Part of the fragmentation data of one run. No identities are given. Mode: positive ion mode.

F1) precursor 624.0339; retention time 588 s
| m/z | интенсивность |
| ----- | ----- |
| 393.973 | 0.04 |
| 477.989 | 0.06 |
| 540.006 | 0.15 |
| 558.016 | 0.04 |
| 622.029 | 1.00 |

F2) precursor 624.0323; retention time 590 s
| m/z | интенсивность |
| ----- | ----- |
| 477.991 | 0.05 |
| 540.006 | 0.12 |
| 622.030 | 1.00 |

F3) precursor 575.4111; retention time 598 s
| m/z | интенсивность |
| ----- | ----- |
| 142.120 | 0.13 |
| 173.019 | 0.12 |
| 175.109 | 0.12 |
| 184.074 | 0.28 |
| 273.967 | 0.11 |
| 293.908 | 0.12 |
| 389.866 | 0.11 |
| 450.354 | 0.12 |
| 451.221 | 0.11 |
| 485.013 | 0.12 |
| 531.081 | 0.13 |
| 535.271 | 0.18 |
| 573.598 | 0.13 |
| 575.410 | 1.00 |

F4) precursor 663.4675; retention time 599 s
| m/z | интенсивность |
| ----- | ----- |
| 123.121 | 0.35 |
| 338.284 | 0.37 |
| 394.256 | 0.36 |
| 441.370 | 0.35 |
| 453.015 | 0.34 |
| 472.684 | 0.36 |
| 488.979 | 0.38 |
| 499.002 | 0.33 |
| 540.004 | 0.41 |
| 540.820 | 0.34 |
| 542.473 | 0.38 |
| 564.715 | 0.35 |
| 615.184 | 0.34 |
| 622.023 | 1.00 |

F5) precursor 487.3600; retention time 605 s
| m/z | интенсивность |
| ----- | ----- |
| 150.942 | 0.11 |
| 237.201 | 0.11 |
| 242.951 | 0.11 |
| 260.955 | 0.12 |
| 294.843 | 0.11 |
| 300.092 | 0.11 |
| 305.153 | 0.11 |
| 336.909 | 0.11 |
| 386.040 | 0.12 |
| 406.168 | 0.12 |
| 422.825 | 0.12 |
| 448.911 | 0.11 |
| 454.999 | 0.12 |
| 487.357 | 1.00 |

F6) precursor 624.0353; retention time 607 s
| m/z | интенсивность |
| ----- | ----- |
| 477.990 | 0.06 |
| 540.005 | 0.11 |
| 622.028 | 1.00 |

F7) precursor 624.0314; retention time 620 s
| m/z | интенсивность |
| ----- | ----- |
| 477.989 | 0.06 |
| 540.005 | 0.13 |
| 558.017 | 0.05 |
| 622.029 | 1.00 |

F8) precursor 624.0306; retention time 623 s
| m/z | интенсивность |
| ----- | ----- |
| 477.988 | 0.05 |
| 540.007 | 0.13 |
| 558.015 | 0.04 |
| 622.029 | 1.00 |

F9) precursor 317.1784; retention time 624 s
| m/z | интенсивность |
| ----- | ----- |
| 104.999 | 0.10 |
| 110.973 | 0.26 |
| 111.977 | 0.10 |
| 125.081 | 0.10 |
| 128.990 | 0.15 |
| 129.077 | 0.10 |
| 134.037 | 0.10 |
| 169.106 | 0.15 |
| 173.098 | 0.09 |
| 199.063 | 0.14 |
| 207.108 | 0.16 |
| 297.138 | 0.13 |
| 311.226 | 0.10 |
| 317.178 | 1.00 |

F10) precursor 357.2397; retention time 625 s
| m/z | интенсивность |
| ----- | ----- |
| 128.981 | 0.10 |
| 175.007 | 0.10 |
| 188.029 | 0.13 |
| 201.089 | 0.14 |
| 203.034 | 0.13 |
| 285.174 | 0.21 |
| 317.180 | 1.00 |
| 318.181 | 0.16 |
| 320.268 | 0.12 |
| 325.202 | 0.10 |
| 335.185 | 0.14 |
| 336.190 | 0.10 |
| 341.179 | 0.16 |
| 353.200 | 0.10 |

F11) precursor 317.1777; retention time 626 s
| m/z | интенсивность |
| ----- | ----- |
| 131.084 | 0.24 |
| 153.023 | 0.14 |
| 155.084 | 0.14 |
| 161.048 | 0.11 |
| 168.044 | 0.14 |
| 175.036 | 0.12 |
| 175.145 | 0.12 |
| 203.181 | 0.13 |
| 209.070 | 0.14 |
| 209.093 | 0.10 |
| 248.104 | 0.10 |
| 261.109 | 0.11 |
| 279.121 | 0.19 |
| 317.177 | 1.00 |

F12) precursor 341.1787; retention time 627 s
| m/z | интенсивность |
| ----- | ----- |
| 105.061 | 0.11 |
| 110.972 | 0.28 |
| 123.105 | 0.11 |
| 128.984 | 0.14 |
| 149.135 | 0.11 |
| 185.022 | 0.10 |
| 193.055 | 0.11 |
| 272.108 | 0.11 |
| 317.176 | 0.29 |
| 318.180 | 0.10 |
| 319.209 | 0.10 |
| 325.205 | 0.11 |
| 335.195 | 0.18 |
| 341.179 | 1.00 |

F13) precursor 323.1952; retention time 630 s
| m/z | интенсивность |
| ----- | ----- |
| 106.065 | 0.26 |
| 120.048 | 0.26 |
| 135.140 | 0.29 |
| 167.050 | 0.27 |
| 184.211 | 0.31 |
| 186.220 | 1.00 |
| 227.154 | 0.28 |
| 227.175 | 0.32 |
| 228.979 | 0.28 |
| 255.102 | 0.48 |
| 263.204 | 0.27 |
| 285.179 | 0.27 |
| 317.182 | 0.27 |
| 323.192 | 0.26 |

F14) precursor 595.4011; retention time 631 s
| m/z | интенсивность |
| ----- | ----- |
| 170.061 | 0.09 |
| 174.988 | 0.09 |
| 193.055 | 0.09 |
| 251.166 | 0.10 |
| 316.019 | 0.10 |
| 317.178 | 1.00 |
| 318.183 | 0.16 |
| 335.190 | 0.26 |
| 335.996 | 0.11 |
| 341.182 | 0.21 |
| 376.693 | 0.09 |
| 429.699 | 0.09 |
| 495.328 | 0.11 |
| 496.170 | 0.10 |

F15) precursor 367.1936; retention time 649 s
| m/z | интенсивность |
| ----- | ----- |
| 97.967 | 0.08 |
| 115.980 | 0.09 |
| 130.003 | 0.08 |
| 148.003 | 0.08 |
| 167.030 | 0.09 |
| 191.042 | 0.10 |
| 197.051 | 0.09 |
| 209.047 | 0.09 |
| 247.073 | 0.08 |
| 281.180 | 0.12 |
| 317.196 | 0.08 |
| 319.176 | 0.11 |
| 321.190 | 0.10 |
| 367.192 | 1.00 |

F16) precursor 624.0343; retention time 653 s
| m/z | интенсивность |
| ----- | ----- |
| 477.988 | 0.06 |
| 540.005 | 0.11 |
| 558.016 | 0.06 |
| 622.029 | 1.00 |

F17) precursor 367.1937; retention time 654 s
| m/z | интенсивность |
| ----- | ----- |
| 97.967 | 0.08 |
| 104.999 | 0.07 |
| 105.071 | 0.12 |
| 110.975 | 0.11 |
| 163.041 | 0.07 |
| 187.029 | 0.08 |
| 191.040 | 0.09 |
| 219.068 | 0.07 |
| 249.081 | 0.11 |
| 267.097 | 0.08 |
| 319.192 | 0.37 |
| 337.203 | 0.28 |
| 343.192 | 0.15 |
| 367.194 | 1.00 |

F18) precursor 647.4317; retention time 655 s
| m/z | интенсивность |
| ----- | ----- |
| 203.173 | 0.05 |
| 343.194 | 0.69 |
| 344.197 | 0.22 |
| 361.206 | 0.09 |
| 362.206 | 0.05 |
| 367.194 | 1.00 |
| 368.198 | 0.25 |
| 629.445 | 0.06 |

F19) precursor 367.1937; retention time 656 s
| m/z | интенсивность |
| ----- | ----- |
| 169.011 | 0.10 |
| 170.022 | 0.11 |
| 179.036 | 0.12 |
| 219.070 | 0.09 |
| 319.193 | 1.00 |
| 320.194 | 0.24 |
| 321.220 | 0.11 |
| 323.179 | 0.11 |
| 328.223 | 0.12 |
| 337.204 | 0.92 |
| 338.209 | 0.30 |
| 355.217 | 0.18 |
| 361.200 | 0.11 |
| 367.193 | 0.69 |

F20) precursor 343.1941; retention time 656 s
| m/z | интенсивность |
| ----- | ----- |
| 107.083 | 0.09 |
| 111.978 | 0.15 |
| 119.084 | 0.10 |
| 145.099 | 0.10 |
| 147.110 | 0.09 |
| 183.035 | 0.09 |
| 191.036 | 0.11 |
| 193.051 | 0.13 |
| 319.194 | 0.54 |
| 321.222 | 0.09 |
| 337.204 | 1.00 |
| 338.206 | 0.15 |
| 339.221 | 0.12 |
| 343.193 | 0.92 |

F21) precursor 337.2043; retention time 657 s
| m/z | интенсивность |
| ----- | ----- |
| 142.998 | 0.24 |
| 157.015 | 0.23 |
| 164.996 | 0.23 |
| 165.021 | 0.30 |
| 167.018 | 0.28 |
| 169.004 | 0.24 |
| 185.010 | 0.42 |
| 187.002 | 0.23 |
| 189.007 | 0.21 |
| 199.001 | 0.21 |
| 225.045 | 0.21 |
| 319.195 | 1.00 |
| 321.195 | 0.23 |
| 337.206 | 0.47 |

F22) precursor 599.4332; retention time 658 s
| m/z | интенсивность |
| ----- | ----- |
| 319.193 | 0.86 |
| 320.197 | 0.18 |
| 337.205 | 1.00 |
| 338.208 | 0.24 |
| 339.210 | 0.04 |
| 355.215 | 0.11 |

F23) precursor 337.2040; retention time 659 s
| m/z | интенсивность |
| ----- | ----- |
| 132.995 | 0.20 |
| 140.988 | 0.21 |
| 142.998 | 0.23 |
| 152.993 | 0.22 |
| 154.997 | 0.22 |
| 166.998 | 0.28 |
| 167.037 | 0.39 |
| 170.995 | 0.34 |
| 189.005 | 0.23 |
| 191.003 | 0.20 |
| 199.024 | 0.32 |
| 203.023 | 0.20 |
| 319.196 | 0.60 |
| 337.205 | 1.00 |

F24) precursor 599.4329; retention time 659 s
| m/z | интенсивность |
| ----- | ----- |
| 319.194 | 0.70 |
| 320.197 | 0.14 |
| 337.205 | 1.00 |
| 338.209 | 0.25 |
| 355.216 | 0.09 |

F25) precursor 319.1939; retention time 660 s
| m/z | интенсивность |
| ----- | ----- |
| 97.967 | 0.13 |
| 107.082 | 0.09 |
| 110.974 | 0.13 |
| 115.975 | 0.06 |
| 121.032 | 0.07 |
| 121.107 | 0.06 |
| 168.050 | 0.07 |
| 181.053 | 0.06 |
| 186.807 | 0.07 |
| 199.063 | 0.06 |
| 204.066 | 0.11 |
| 205.149 | 0.06 |
| 262.150 | 0.07 |
| 319.192 | 1.00 |

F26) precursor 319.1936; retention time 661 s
| m/z | интенсивность |
| ----- | ----- |
| 95.085 | 0.10 |
| 97.101 | 0.11 |
| 97.963 | 0.10 |
| 151.048 | 0.10 |
| 165.124 | 0.10 |
| 189.045 | 0.15 |
| 193.083 | 0.10 |
| 209.085 | 0.17 |
| 221.080 | 0.10 |
| 247.086 | 0.11 |
| 271.171 | 0.10 |
| 303.220 | 0.14 |
| 317.362 | 0.10 |
| 319.194 | 1.00 |

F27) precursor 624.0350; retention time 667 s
| m/z | интенсивность |
| ----- | ----- |
| 455.987 | 0.05 |
| 477.988 | 0.06 |
| 540.006 | 0.18 |
| 558.016 | 0.05 |
| 622.028 | 1.00 |
| 624.032 | 0.05 |

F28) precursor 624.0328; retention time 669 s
| m/z | интенсивность |
| ----- | ----- |
| 477.989 | 0.04 |
| 540.005 | 0.12 |
| 558.017 | 0.05 |
| 622.029 | 1.00 |

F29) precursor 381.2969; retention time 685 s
| m/z | интенсивность |
| ----- | ----- |
| 97.993 | 0.15 |
| 149.946 | 0.15 |
| 191.066 | 0.14 |
| 206.975 | 0.15 |
| 250.977 | 0.14 |
| 269.006 | 0.14 |
| 287.188 | 0.14 |
| 295.194 | 0.52 |
| 296.193 | 0.15 |
| 313.204 | 1.00 |
| 331.216 | 0.70 |
| 332.211 | 0.27 |
| 342.236 | 0.15 |
| 360.249 | 0.36 |

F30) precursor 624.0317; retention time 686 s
| m/z | интенсивность |
| ----- | ----- |
| 477.988 | 0.05 |
| 540.006 | 0.11 |
| 558.017 | 0.04 |
| 622.029 | 1.00 |

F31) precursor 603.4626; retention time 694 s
| m/z | интенсивность |
| ----- | ----- |
| 193.772 | 0.07 |
| 299.103 | 0.07 |
| 309.119 | 0.08 |
| 321.208 | 0.68 |
| 322.215 | 0.16 |
| 330.112 | 0.07 |
| 339.220 | 1.00 |
| 340.050 | 0.08 |
| 340.220 | 0.25 |
| 357.231 | 0.28 |
| 362.154 | 0.07 |
| 414.659 | 0.07 |
| 450.240 | 0.09 |
| 530.172 | 0.07 |

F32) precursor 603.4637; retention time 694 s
| m/z | интенсивность |
| ----- | ----- |
| 299.136 | 0.09 |
| 321.207 | 0.72 |
| 322.215 | 0.16 |
| 327.968 | 0.08 |
| 339.219 | 1.00 |
| 340.226 | 0.17 |
| 340.234 | 0.17 |
| 341.226 | 0.10 |
| 357.228 | 0.30 |
| 358.239 | 0.10 |
| 385.204 | 0.10 |
| 404.193 | 0.10 |
| 474.974 | 0.08 |
| 484.158 | 0.08 |

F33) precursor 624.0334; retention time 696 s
| m/z | интенсивность |
| ----- | ----- |
| 477.990 | 0.05 |
| 540.006 | 0.13 |
| 558.016 | 0.04 |
| 622.029 | 1.00 |

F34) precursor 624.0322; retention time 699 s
| m/z | интенсивность |
| ----- | ----- |
| 477.989 | 0.05 |
| 540.006 | 0.13 |
| 558.014 | 0.05 |
| 622.029 | 1.00 |

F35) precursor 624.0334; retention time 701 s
| m/z | интенсивность |
| ----- | ----- |
| 477.991 | 0.05 |
| 540.005 | 0.11 |
| 558.016 | 0.05 |
| 622.029 | 1.00 |

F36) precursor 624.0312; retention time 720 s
| m/z | интенсивность |
| ----- | ----- |
| 477.989 | 0.04 |
| 540.006 | 0.15 |
| 558.014 | 0.05 |
| 622.029 | 1.00 |

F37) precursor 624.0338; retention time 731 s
| m/z | интенсивность |
| ----- | ----- |
| 393.972 | 0.04 |
| 477.990 | 0.05 |
| 540.005 | 0.13 |
| 558.018 | 0.06 |
| 622.028 | 1.00 |

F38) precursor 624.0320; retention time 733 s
| m/z | интенсивность |
| ----- | ----- |
| 455.985 | 0.05 |
| 477.989 | 0.06 |
| 540.005 | 0.15 |
| 558.016 | 0.06 |
| 622.029 | 1.00 |

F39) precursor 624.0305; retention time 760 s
| m/z | интенсивность |
| ----- | ----- |
| 477.989 | 0.06 |
| 540.005 | 0.13 |
| 558.014 | 0.05 |
| 622.029 | 1.00 |

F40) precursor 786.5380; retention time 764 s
| m/z | интенсивность |
| ----- | ----- |
| 151.010 | 0.11 |
| 184.077 | 0.55 |
| 284.818 | 0.15 |
| 379.976 | 0.11 |
| 397.730 | 0.13 |
| 535.792 | 0.11 |
| 542.489 | 0.13 |
| 552.032 | 0.12 |
| 565.799 | 0.11 |
| 605.554 | 0.31 |
| 617.853 | 0.11 |
| 625.759 | 0.10 |
| 671.450 | 0.13 |
| 786.536 | 1.00 |

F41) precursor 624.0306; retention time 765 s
| m/z | интенсивность |
| ----- | ----- |
| 477.987 | 0.05 |
| 540.004 | 0.13 |
| 622.029 | 1.00 |

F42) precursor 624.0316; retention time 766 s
| m/z | интенсивность |
| ----- | ----- |
| 477.989 | 0.06 |
| 540.006 | 0.14 |
| 558.014 | 0.05 |
| 622.029 | 1.00 |

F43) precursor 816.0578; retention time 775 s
| m/z | интенсивность |
| ----- | ----- |
| 93.857 | 0.09 |
| 107.068 | 0.09 |
| 124.996 | 0.08 |
| 137.130 | 0.09 |
| 184.072 | 1.00 |
| 208.001 | 0.16 |
| 398.826 | 0.09 |
| 535.796 | 0.11 |
| 600.319 | 0.09 |
| 629.553 | 0.13 |
| 631.553 | 0.10 |
| 631.600 | 0.09 |
| 813.520 | 0.09 |
| 816.060 | 0.55 |

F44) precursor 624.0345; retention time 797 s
| m/z | интенсивность |
| ----- | ----- |
| 475.992 | 0.05 |
| 477.989 | 0.05 |
| 540.004 | 0.14 |
| 558.014 | 0.05 |
| 622.029 | 1.00 |

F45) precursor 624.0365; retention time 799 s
| m/z | интенсивность |
| ----- | ----- |
| 477.987 | 0.05 |
| 540.005 | 0.13 |
| 558.016 | 0.05 |
| 622.028 | 1.00 |

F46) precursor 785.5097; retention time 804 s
| m/z | интенсивность |
| ----- | ----- |
| 184.073 | 0.37 |
| 185.074 | 0.14 |
| 226.951 | 0.10 |
| 284.886 | 0.09 |
| 359.188 | 0.10 |
| 426.755 | 0.10 |
| 443.300 | 0.10 |
| 504.249 | 0.09 |
| 518.307 | 0.10 |
| 716.799 | 0.09 |
| 750.641 | 0.10 |
| 762.993 | 0.14 |
| 764.269 | 0.12 |
| 785.512 | 1.00 |

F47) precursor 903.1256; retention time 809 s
| m/z | интенсивность |
| ----- | ----- |
| 218.189 | 0.17 |
| 233.175 | 0.17 |
| 305.981 | 0.17 |
| 339.889 | 0.18 |
| 380.795 | 0.19 |
| 435.200 | 0.18 |
| 444.873 | 0.17 |
| 464.898 | 0.19 |
| 505.340 | 0.18 |
| 657.659 | 0.19 |
| 693.007 | 0.17 |
| 804.899 | 0.18 |
| 901.548 | 0.17 |
| 903.128 | 1.00 |

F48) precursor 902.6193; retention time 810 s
| m/z | интенсивность |
| ----- | ----- |
| 157.122 | 0.21 |
| 175.128 | 0.24 |
| 269.865 | 0.19 |
| 402.942 | 0.20 |
| 558.899 | 0.19 |
| 582.234 | 0.19 |
| 601.567 | 0.20 |
| 707.134 | 0.25 |
| 725.832 | 0.20 |
| 740.154 | 0.21 |
| 752.774 | 0.28 |
| 794.447 | 0.23 |
| 848.243 | 0.26 |
| 902.622 | 1.00 |

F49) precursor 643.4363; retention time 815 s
| m/z | интенсивность |
| ----- | ----- |
| 107.965 | 0.22 |
| 169.988 | 0.18 |
| 184.886 | 0.23 |
| 290.160 | 0.21 |
| 345.785 | 0.17 |
| 346.974 | 0.17 |
| 352.210 | 0.19 |
| 375.200 | 0.19 |
| 383.312 | 0.17 |
| 397.809 | 0.17 |
| 453.769 | 0.18 |
| 489.300 | 0.23 |
| 640.894 | 0.17 |
| 643.428 | 1.00 |

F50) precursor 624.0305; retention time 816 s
| m/z | интенсивность |
| ----- | ----- |
| 477.989 | 0.05 |
| 540.006 | 0.14 |
| 558.014 | 0.05 |
| 622.029 | 1.00 |

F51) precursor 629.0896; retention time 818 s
| m/z | интенсивность |
| ----- | ----- |
| 286.153 | 0.12 |
| 380.240 | 0.15 |
| 389.269 | 0.13 |
| 424.271 | 0.11 |
| 467.319 | 0.14 |
| 505.340 | 0.11 |
| 515.040 | 0.12 |
| 525.358 | 0.11 |
| 525.846 | 0.11 |
| 542.348 | 0.12 |
| 589.329 | 0.12 |
| 603.976 | 0.14 |
| 618.895 | 0.13 |
| 629.089 | 1.00 |

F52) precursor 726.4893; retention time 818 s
| m/z | интенсивность |
| ----- | ----- |
| 269.852 | 0.16 |
| 285.820 | 0.14 |
| 327.020 | 0.13 |
| 361.291 | 0.15 |
| 366.885 | 0.13 |
| 369.799 | 0.16 |
| 427.252 | 0.13 |
| 467.790 | 0.14 |
| 489.331 | 0.12 |
| 524.833 | 0.12 |
| 527.371 | 0.12 |
| 592.101 | 0.13 |
| 724.503 | 0.14 |
| 726.483 | 1.00 |

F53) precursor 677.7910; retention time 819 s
| m/z | интенсивность |
| ----- | ----- |
| 200.955 | 0.20 |
| 272.980 | 0.12 |
| 360.701 | 0.12 |
| 372.088 | 0.13 |
| 438.277 | 0.17 |
| 525.837 | 0.12 |
| 552.359 | 0.12 |
| 629.087 | 0.13 |
| 662.301 | 0.12 |
| 665.933 | 0.12 |
| 674.051 | 0.12 |
| 675.460 | 0.14 |
| 675.592 | 0.12 |
| 677.791 | 1.00 |

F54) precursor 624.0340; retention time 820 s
| m/z | интенсивность |
| ----- | ----- |
| 477.989 | 0.05 |
| 540.005 | 0.10 |
| 558.018 | 0.05 |
| 622.028 | 1.00 |

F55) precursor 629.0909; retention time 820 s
| m/z | интенсивность |
| ----- | ----- |
| 164.001 | 0.09 |
| 184.886 | 0.09 |
| 219.974 | 0.09 |
| 250.952 | 0.08 |
| 270.163 | 0.10 |
| 351.243 | 0.09 |
| 438.791 | 0.09 |
| 468.315 | 0.16 |
| 488.205 | 0.09 |
| 587.461 | 0.09 |
| 619.066 | 0.08 |
| 622.417 | 0.10 |
| 627.308 | 0.09 |
| 629.092 | 1.00 |

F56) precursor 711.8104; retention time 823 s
| m/z | интенсивность |
| ----- | ----- |
| 158.966 | 0.12 |
| 242.841 | 0.12 |
| 296.901 | 0.14 |
| 313.195 | 0.14 |
| 317.004 | 0.12 |
| 438.294 | 0.13 |
| 466.822 | 0.12 |
| 510.298 | 0.12 |
| 569.744 | 0.17 |
| 693.714 | 0.14 |
| 706.425 | 0.12 |
| 708.219 | 0.12 |
| 709.479 | 0.13 |
| 711.815 | 1.00 |

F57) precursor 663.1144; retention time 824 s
| m/z | интенсивность |
| ----- | ----- |
| 132.986 | 0.17 |
| 134.092 | 0.16 |
| 193.075 | 0.15 |
| 233.205 | 0.16 |
| 353.208 | 0.16 |
| 354.196 | 0.14 |
| 359.954 | 0.17 |
| 498.340 | 0.16 |
| 525.386 | 0.15 |
| 594.816 | 0.16 |
| 660.439 | 0.15 |
| 660.715 | 0.13 |
| 660.923 | 0.14 |
| 663.117 | 1.00 |

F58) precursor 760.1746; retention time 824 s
| m/z | интенсивность |
| ----- | ----- |
| 184.074 | 1.00 |
| 216.923 | 0.17 |
| 285.820 | 0.16 |
| 350.835 | 0.18 |
| 365.106 | 0.17 |
| 496.340 | 0.20 |
| 654.455 | 0.17 |
| 687.475 | 0.20 |
| 700.298 | 0.17 |
| 718.474 | 0.19 |
| 745.851 | 0.18 |
| 757.507 | 0.17 |
| 758.554 | 0.19 |
| 760.174 | 0.69 |

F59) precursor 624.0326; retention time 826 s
| m/z | интенсивность |
| ----- | ----- |
| 477.992 | 0.06 |
| 540.006 | 0.13 |
| 558.012 | 0.05 |
| 622.030 | 1.00 |

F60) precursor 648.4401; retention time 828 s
| m/z | интенсивность |
| ----- | ----- |
| 159.124 | 0.08 |
| 247.048 | 0.09 |
| 318.700 | 0.10 |
| 325.231 | 0.08 |
| 365.104 | 0.14 |
| 383.862 | 0.09 |
| 409.770 | 0.08 |
| 410.254 | 0.08 |
| 467.812 | 0.09 |
| 601.392 | 0.11 |
| 620.428 | 0.13 |
| 629.114 | 0.10 |
| 646.432 | 0.13 |
| 648.437 | 1.00 |

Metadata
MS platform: maXis
Preparation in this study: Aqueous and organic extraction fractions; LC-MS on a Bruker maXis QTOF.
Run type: pooled QC
Data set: Mouse dataset
Keywords: Mouse
MassIVE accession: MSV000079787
